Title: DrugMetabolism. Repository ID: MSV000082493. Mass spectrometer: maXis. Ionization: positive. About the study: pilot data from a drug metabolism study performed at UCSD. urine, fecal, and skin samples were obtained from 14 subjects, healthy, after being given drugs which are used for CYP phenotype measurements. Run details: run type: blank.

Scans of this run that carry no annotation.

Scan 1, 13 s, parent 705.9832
(602.0155, 44)
(644.0134, 999)
(645.0123, 240)
(646.0096, 40)
(705.9890, 189)

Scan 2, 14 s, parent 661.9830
(288.8840, 50)
(288.9373, 60)
(347.9525, 76)
(370.7307, 44)
(393.9697, 41)
(442.8434, 54)
(487.3133, 68)
(560.4606, 83)
(576.7690, 44)
(594.8030, 55)
(622.0308, 291)
(640.9990, 54)
(659.9885, 999)

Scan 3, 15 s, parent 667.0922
(250.9789, 73)
(268.9894, 62)
(339.1728, 57)
(366.8143, 62)
(385.0060, 95)
(394.9686, 62)
(449.8074, 62)
(453.8595, 100)
(464.8863, 51)
(475.8182, 62)
(520.7745, 84)
(529.8488, 49)
(550.7785, 49)
(562.9440, 54)
(578.3265, 100)
(582.7806, 70)
(608.3749, 119)
(622.0262, 999)
(622.2773, 46)
(623.0364, 200)
(633.1736, 46)
(640.9985, 108)

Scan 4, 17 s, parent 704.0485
(80.9480, 63)
(383.9354, 48)
(515.2075, 50)
(602.0284, 44)
(609.2562, 42)
(644.0101, 999)
(645.0110, 179)
(646.0179, 42)
(665.9902, 50)

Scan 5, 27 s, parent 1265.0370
(513.9401, 55)
(644.0104, 999)
(645.0111, 287)
(646.0359, 64)
(648.8849, 67)
(849.6786, 156)
(991.6124, 61)
(1082.6978, 98)
(1116.4967, 58)
(1156.6760, 58)
(1162.8396, 82)
(1230.6384, 73)

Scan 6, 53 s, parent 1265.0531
(175.0403, 61)
(226.9612, 87)
(256.8250, 44)
(641.9005, 49)
(643.9037, 84)
(644.0095, 999)
(645.0059, 115)
(746.8928, 65)
(851.1436, 47)
(864.9128, 98)
(886.2443, 61)
(1013.7119, 80)
(1073.8789, 51)
(1160.4189, 44)
(1185.0084, 115)
(1218.8834, 54)
(1259.7841, 44)

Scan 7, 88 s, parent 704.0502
(84.0796, 42)
(602.0259, 62)
(644.0087, 999)
(645.0104, 148)

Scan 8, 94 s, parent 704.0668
(643.9498, 52)
(644.0105, 999)
(645.0097, 203)

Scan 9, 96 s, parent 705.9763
(83.0216, 46)
(644.0104, 999)
(645.0142, 146)
(646.0257, 47)
(705.9792, 100)

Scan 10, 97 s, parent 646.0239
(644.0106, 999)
(646.0230, 137)

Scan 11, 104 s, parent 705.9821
(643.8852, 42)
(644.0130, 999)
(645.0085, 217)
(705.9726, 110)

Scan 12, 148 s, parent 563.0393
(108.0458, 86)
(201.9417, 62)
(286.1354, 41)
(288.9251, 62)
(292.8899, 81)
(293.0131, 999)
(294.0148, 256)
(295.0131, 55)
(312.0320, 48)
(313.0356, 62)
(314.9905, 60)
(322.7919, 91)
(360.8801, 62)
(425.1964, 91)
(468.9581, 41)
(470.3873, 129)
(494.0499, 127)
(502.8038, 53)
(538.0034, 81)
